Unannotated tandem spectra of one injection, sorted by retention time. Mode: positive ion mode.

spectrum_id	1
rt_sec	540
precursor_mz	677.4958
n,mass,Int. (%)
1,117.0922,7
2,175.1332,4
3,337.1058,48
4,338.1089,10
5,365.1371,100
6,366.1408,18

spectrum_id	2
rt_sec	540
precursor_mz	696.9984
n,mass,Int. (%)
1,117.0927,62
2,186.1278,100
3,337.1003,35
4,389.2572,46
5,447.2961,62
6,505.3422,38
7,563.3763,72
8,679.4578,60
9,693.4572,64
10,695.4608,38

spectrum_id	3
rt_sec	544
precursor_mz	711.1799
n,mass,Int. (%)
1,115.0740,5
2,157.1218,8
3,175.1326,5
4,233.1772,7
5,291.2212,6
6,337.1056,27
7,365.1365,35
8,366.1432,30
9,367.1529,8
10,401.2918,8
11,463.2513,5
12,563.3779,5
13,707.4879,7
14,708.4016,7
15,708.4943,10
16,709.3907,5
17,709.4667,100

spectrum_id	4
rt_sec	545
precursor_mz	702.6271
n,mass,Int. (%)
1,117.0936,5
2,131.0880,4
3,355.3015,4
4,365.1377,21
5,384.3271,56
6,385.3325,18
7,386.3341,4
8,401.3520,33
9,402.3551,8
10,665.5967,18
11,666.6058,7
12,667.6082,3
13,698.9731,20
14,699.4766,100
15,699.9795,68
16,700.4821,34
17,700.9813,10

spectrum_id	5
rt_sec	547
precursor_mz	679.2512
n,mass,Int. (%)
1,337.1056,57
2,338.1075,9
3,364.3584,4
4,365.1363,100
5,366.1399,21
6,381.3849,22
7,382.3851,4
8,645.6296,22
9,646.6321,6
10,677.4488,7

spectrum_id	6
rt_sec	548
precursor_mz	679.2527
n,mass,Int. (%)
1,115.0752,4
2,337.1054,43
3,338.1092,6
4,365.1366,100
5,366.1402,24
6,367.1439,4
7,381.3818,11
8,645.6299,11
9,646.6333,4
10,677.4133,4
11,677.4619,3

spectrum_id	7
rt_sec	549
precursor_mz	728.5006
n,mass,Int. (%)
1,365.1369,2
2,447.2903,2
3,505.3314,2
4,679.4667,2
5,724.9670,3
6,725.4982,18
7,725.8286,26
8,726.1680,20
9,726.4996,9
10,726.8255,2
11,728.4995,100

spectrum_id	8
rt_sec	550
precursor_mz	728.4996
n,mass,Int. (%)
1,117.0909,2
2,157.1038,1
3,175.1338,1
4,215.1455,1
5,337.1055,1
6,389.2507,1
7,447.2898,1
8,505.3402,1
9,563.3680,1
10,622.4180,1
11,679.4520,1
12,680.4684,1
13,724.9796,1
14,725.4974,8
15,725.8309,11
16,726.1649,6
17,726.5017,3
18,726.8307,2
19,728.4991,100

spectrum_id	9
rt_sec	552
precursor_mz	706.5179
n,mass,Int. (%)
1,87.0449,18
2,99.0812,11
3,101.0967,6
4,108.0871,41
5,115.0780,15
6,117.0916,68
7,137.1104,21
8,157.1231,25
9,175.1330,34
10,233.1747,26
11,291.2105,5
12,309.2287,6
13,337.1085,9
14,365.1375,100
15,366.1399,20
16,367.1395,6
17,367.2784,7
18,703.5350,12
19,703.6315,10

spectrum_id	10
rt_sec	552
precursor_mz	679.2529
n,mass,Int. (%)
1,337.1052,42
2,338.1087,10
3,365.1367,100
4,366.1393,21
5,381.3840,10
6,645.6330,8
7,677.4214,3

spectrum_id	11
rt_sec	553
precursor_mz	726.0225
n,mass,Int. (%)
1,115.0735,29
2,117.0884,58
3,157.1215,29
4,175.1351,29
5,186.1261,44
6,233.1729,38
7,331.2104,24
8,337.1031,100
9,338.1071,28
10,389.2421,21
11,447.2900,39
12,505.3380,36
13,563.3823,37
14,621.4333,23
15,679.4558,29
16,723.3802,21
17,723.4833,64
18,723.6127,39
19,724.4797,38

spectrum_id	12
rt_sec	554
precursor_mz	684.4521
n,mass,Int. (%)
1,337.1113,9
2,338.1055,5
3,364.3525,5
4,366.1364,8
5,367.1473,8
6,381.3861,13
7,382.3962,5
8,645.6313,10
9,646.6304,8
10,661.4508,6
11,684.4542,100

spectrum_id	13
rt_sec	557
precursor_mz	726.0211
n,mass,Int. (%)
1,117.0922,100
2,185.1169,39
3,233.1705,40
4,337.1074,66
5,389.2504,50
6,409.2792,39
7,621.4234,42
8,723.4030,52
9,723.4846,79
10,724.4060,37

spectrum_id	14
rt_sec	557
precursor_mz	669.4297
n,mass,Int. (%)
1,325.1998,8
2,337.1033,5
3,365.1367,7
4,646.4313,8
5,666.4470,11
6,667.4037,25
7,669.4301,100

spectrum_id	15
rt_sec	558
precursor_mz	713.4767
n,mass,Int. (%)
1,99.0815,4
2,101.0957,5
3,115.0750,15
4,117.0911,20
5,137.1056,6
6,166.1296,11
7,175.1352,7
8,215.1657,5
9,233.1756,7
10,337.1029,15
11,380.2433,4
12,387.2419,6
13,389.2480,9
14,402.2924,4
15,438.3059,5
16,445.2882,7
17,505.3358,9
18,563.3763,9
19,621.4248,7
20,679.4558,7
21,710.4686,10
22,711.4269,13
23,713.4768,100

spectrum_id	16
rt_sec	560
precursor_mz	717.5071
n,mass,Int. (%)
1,115.0756,25
2,117.0900,5
3,157.1058,7
4,175.1324,9
5,233.1730,5
6,313.1945,9
7,337.1026,10
8,387.2328,8
9,389.2527,10
10,409.2733,6
11,409.7680,7
12,438.2902,7
13,438.7909,7
14,445.2796,8
15,447.2959,16
16,467.3151,14
17,496.3239,15
18,505.3387,16
19,525.8599,9
20,561.3630,6
21,563.3834,9
22,583.3940,7
23,621.4285,8
24,690.9893,8
25,713.4680,13
26,713.9778,100
27,714.4813,81
28,714.9824,30
29,715.4718,6
30,715.5173,6
31,717.5014,5

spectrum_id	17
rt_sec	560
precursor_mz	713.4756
n,mass,Int. (%)
1,87.0473,2
2,99.0811,2
3,108.0893,3
4,115.0753,4
5,117.0900,8
6,137.1070,3
7,157.1023,2
8,166.1280,5
9,175.1294,3
10,233.1773,3
11,337.1069,4
12,389.2532,4
13,445.2749,2
14,447.3005,4
15,496.3257,2
16,503.3277,3
17,505.3425,6
18,506.3431,2
19,621.4186,4
20,679.4683,3
21,690.4792,3
22,710.4713,4
23,711.4301,5
24,713.4768,100

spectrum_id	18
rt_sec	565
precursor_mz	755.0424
n,mass,Int. (%)
1,99.0832,34
2,117.0925,35
3,157.1033,45
4,175.1353,77
5,186.1260,52
6,313.2030,48
7,337.1071,45
8,371.2414,34
9,389.2473,46
10,401.2836,35
11,447.2888,100
12,448.3010,33
13,505.3340,88
14,563.3686,43
15,564.3857,39
16,621.4127,53
17,679.4642,43
18,737.5065,50
19,751.5153,32
20,753.4739,44

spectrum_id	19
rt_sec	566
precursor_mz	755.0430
n,mass,Int. (%)
1,115.0752,42
2,117.0911,47
3,157.1039,34
4,175.1300,37
5,186.1252,32
6,233.1713,32
7,313.1982,30
8,337.1079,41
9,389.2521,64
10,447.2933,100
11,505.3375,76
12,506.3410,39
13,563.3723,46
14,621.4195,91
15,679.4547,32
16,737.4850,30
17,753.4971,64

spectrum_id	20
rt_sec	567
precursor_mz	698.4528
n,mass,Int. (%)
1,337.1045,8
2,384.3279,9
3,665.5881,5
4,675.4468,8
5,676.4480,7
6,698.4529,100

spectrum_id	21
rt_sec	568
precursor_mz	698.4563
n,mass,Int. (%)
1,87.0464,5
2,337.1071,13
3,384.3227,10
4,475.2996,5
5,665.6074,5
6,675.9543,6
7,698.4543,100

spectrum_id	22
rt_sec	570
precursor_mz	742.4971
n,mass,Int. (%)
1,87.0455,6
2,115.0745,13
3,117.0928,9
4,186.1221,4
5,331.2067,5
6,387.2382,6
7,389.2518,8
8,445.2786,6
9,447.2919,12
10,505.3376,7
11,561.3568,5
12,563.3764,7
13,564.3843,3
14,619.4008,4
15,621.4110,5
16,622.4271,3
17,630.6016,3
18,719.4957,4
19,720.0096,3
20,720.4881,4
21,737.5088,4
22,738.4934,4
23,742.4964,100

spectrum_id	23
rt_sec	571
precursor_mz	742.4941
n,mass,Int. (%)
1,87.0454,3
2,99.0820,3
3,115.0746,5
4,157.1003,2
5,175.1309,3
6,387.2418,3
7,445.2714,3
8,447.2932,3
9,505.3405,3
10,563.3823,3
11,621.4170,5
12,679.4656,2
13,719.4896,7
14,742.4987,100

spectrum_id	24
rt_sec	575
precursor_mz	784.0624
n,mass,Int. (%)
1,117.0906,100
2,157.1020,37
3,175.1349,74
4,186.1245,69
5,313.1991,34
6,389.2542,46
7,447.2919,86
8,505.3251,40
9,506.3374,31
10,563.3837,60
11,564.3876,31
12,621.4189,90
13,679.4584,76
14,725.8354,30
15,737.5035,38

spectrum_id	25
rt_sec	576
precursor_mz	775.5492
n,mass,Int. (%)
1,99.0799,18
2,108.0879,10
3,115.0756,42
4,117.0914,80
5,157.1025,30
6,157.1232,37
7,175.1341,55
8,176.1370,11
9,186.1241,42
10,233.1757,34
11,255.1588,14
12,291.2159,14
13,313.1971,28
14,329.1987,10
15,331.2113,36
16,371.2407,20
17,387.2342,26
18,389.2519,78
19,390.2570,20
20,429.2870,14
21,445.2760,21
22,447.2951,91
23,448.2965,21
24,503.3222,20
25,505.3325,100
26,506.3363,32
27,545.3703,15
28,563.3791,63
29,564.3856,17
30,619.4031,25
31,621.4183,68
32,622.4211,22
33,679.4625,59
34,680.4626,19
35,737.5049,58
36,738.5034,19

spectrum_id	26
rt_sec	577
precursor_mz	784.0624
n,mass,Int. (%)
1,117.0938,78
2,157.1029,37
3,157.1204,58
4,175.1317,70
5,186.1254,48
6,233.1770,44
7,244.1668,33
8,263.2437,40
9,331.2075,64
10,337.1050,67
11,389.2544,56
12,447.2891,100
13,503.3265,54
14,505.3304,51
15,563.3806,84
16,621.4175,80
17,679.4631,94
18,726.1641,35
19,737.4979,43

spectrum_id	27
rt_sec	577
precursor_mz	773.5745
n,mass,Int. (%)
1,99.0810,18
2,115.0774,31
3,117.0902,71
4,157.1050,23
5,157.1226,24
6,175.1332,56
7,176.1373,11
8,186.1223,33
9,233.1758,33
10,255.1570,15
11,313.1986,32
12,331.2075,35
13,371.2438,18
14,387.2350,22
15,389.2522,71
16,390.2549,19
17,445.2778,15
18,447.2941,100
19,448.3028,15
20,503.3202,26
21,505.3405,75
22,506.3447,17
23,561.3591,21
24,562.3586,11
25,563.3764,68
26,564.3769,23
27,619.4064,17
28,621.4238,53
29,622.4174,17
30,677.4479,17
31,679.4608,46
32,680.4708,18
33,735.4786,10
34,737.5037,45
35,738.5032,17
36,771.5190,16

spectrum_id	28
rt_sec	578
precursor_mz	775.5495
n,mass,Int. (%)
1,81.0339,13
2,99.0816,24
3,101.0958,14
4,115.0764,52
5,117.0918,73
6,157.1020,32
7,157.1220,23
8,175.1323,52
9,186.1251,36
10,233.1739,49
11,255.1558,15
12,291.2152,13
13,313.1990,28
14,331.2107,25
15,337.1077,14
16,371.2392,15
17,387.2383,31
18,389.2538,72
19,445.2780,28
20,447.2909,100
21,448.2998,21
22,503.3203,26
23,505.3371,80
24,506.3362,26
25,561.3629,27
26,563.3794,79
27,564.3795,17
28,619.4072,28
29,621.4213,48
30,622.4260,22
31,677.4467,19
32,679.4575,37
33,680.4699,23
34,737.4990,32
35,772.0155,27
36,772.5202,16

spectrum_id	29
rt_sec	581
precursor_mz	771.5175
n,mass,Int. (%)
1,115.0769,12
2,117.0936,10
3,157.1046,6
4,157.1229,7
5,175.1375,11
6,177.1165,4
7,215.1661,4
8,331.2135,7
9,387.2367,4
10,389.2536,8
11,445.2745,9
12,446.2803,4
13,447.2924,18
14,503.3231,8
15,505.3328,11
16,561.3563,6
17,563.3757,12
18,564.3894,7
19,621.4224,11
20,677.4452,4
21,679.4669,10
22,737.5101,6
23,749.5232,4
24,771.5151,100

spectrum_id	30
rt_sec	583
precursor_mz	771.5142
n,mass,Int. (%)
1,115.0772,6
2,117.0919,4
3,175.1320,6
4,331.2122,6
5,337.1018,5
6,387.2401,4
7,389.2408,4
8,445.2805,5
9,447.2878,6
10,503.3258,7
11,505.3300,4
12,563.3735,5
13,619.4080,5
14,621.4154,8
15,679.4569,4
16,737.4984,6
17,771.5150,100

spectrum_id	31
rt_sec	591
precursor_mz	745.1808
n,mass,Int. (%)
1,409.2680,6
2,467.3076,9
3,745.1798,100

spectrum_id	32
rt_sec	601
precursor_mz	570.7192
n,mass,Int. (%)
1,155.0792,4
2,174.0731,7
3,203.0917,5
4,204.0948,6
5,232.1114,7
6,251.0556,6
7,424.1815,4
8,570.7178,100

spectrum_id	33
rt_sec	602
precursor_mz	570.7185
n,mass,Int. (%)
1,99.0803,3
2,175.0702,5
3,203.0936,3
4,204.0920,4
5,232.1119,4
6,505.3274,3
7,570.7177,100

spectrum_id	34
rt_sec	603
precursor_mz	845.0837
n,mass,Int. (%)
1,157.1204,2
2,175.1349,2
3,337.1059,3
4,563.3774,2
5,621.4252,2
6,679.4608,4
7,680.4603,2
8,843.5790,13
9,845.0847,100

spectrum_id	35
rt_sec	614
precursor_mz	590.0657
n,mass,Int. (%)
1,99.0815,3
2,174.0741,2
3,175.0709,3
4,203.0934,3
5,232.1110,6
6,505.3297,2
7,590.0645,100

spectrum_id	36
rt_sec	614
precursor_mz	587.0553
n,mass,Int. (%)
1,117.0888,31
2,174.0727,45
3,175.0695,35
4,203.0923,50
5,232.1127,46
6,261.1376,27
7,381.2484,27
8,447.2885,27
9,468.3081,33
10,496.8359,38
11,506.3416,27
12,558.0132,100
13,559.0230,39
14,585.0411,27

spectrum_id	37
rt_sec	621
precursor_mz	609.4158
n,mass,Int. (%)
1,505.3345,5
2,609.4138,100

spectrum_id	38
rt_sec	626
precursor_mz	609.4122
n,mass,Int. (%)
1,99.0793,1
2,155.0777,3
3,174.0703,4
4,175.1316,1
5,203.0890,1
6,204.0939,2
7,232.1141,3
8,261.1348,2
9,262.1301,1
10,331.2054,1
11,351.2398,1
12,380.2404,1
13,389.2545,2
14,409.7722,4
15,447.2894,2
16,467.3084,2
17,467.8067,1
18,481.2291,1
19,496.3245,1
20,505.3394,2
21,563.3758,2
22,609.4113,100

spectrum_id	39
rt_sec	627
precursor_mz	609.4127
n,mass,Int. (%)
1,174.0714,3
2,175.1312,1
3,186.1241,1
4,232.1149,3
5,233.1135,1
6,235.1104,1
7,249.0587,2
8,261.1307,2
9,313.1964,1
10,351.2261,1
11,365.1441,1
12,389.2462,2
13,409.2656,2
14,447.2925,3
15,448.2968,1
16,481.2245,1
17,505.3542,1
18,563.3773,2
19,609.4126,100

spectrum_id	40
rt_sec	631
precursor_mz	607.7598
n,mass,Int. (%)
1,117.0916,100
2,155.0773,96
3,174.0722,75
4,203.0921,78
5,232.1149,75
6,235.0997,60
7,249.0625,61
8,390.2690,63
9,409.2647,78
10,505.3392,64

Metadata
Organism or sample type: Homo sapiens
Acquired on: maXis
Preparation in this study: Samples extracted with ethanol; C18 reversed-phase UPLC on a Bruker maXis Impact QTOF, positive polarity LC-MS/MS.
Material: skin swab
Clinical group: healthy late preterm infant
Method: C18 RP-UPLC maXis Impact positive mode
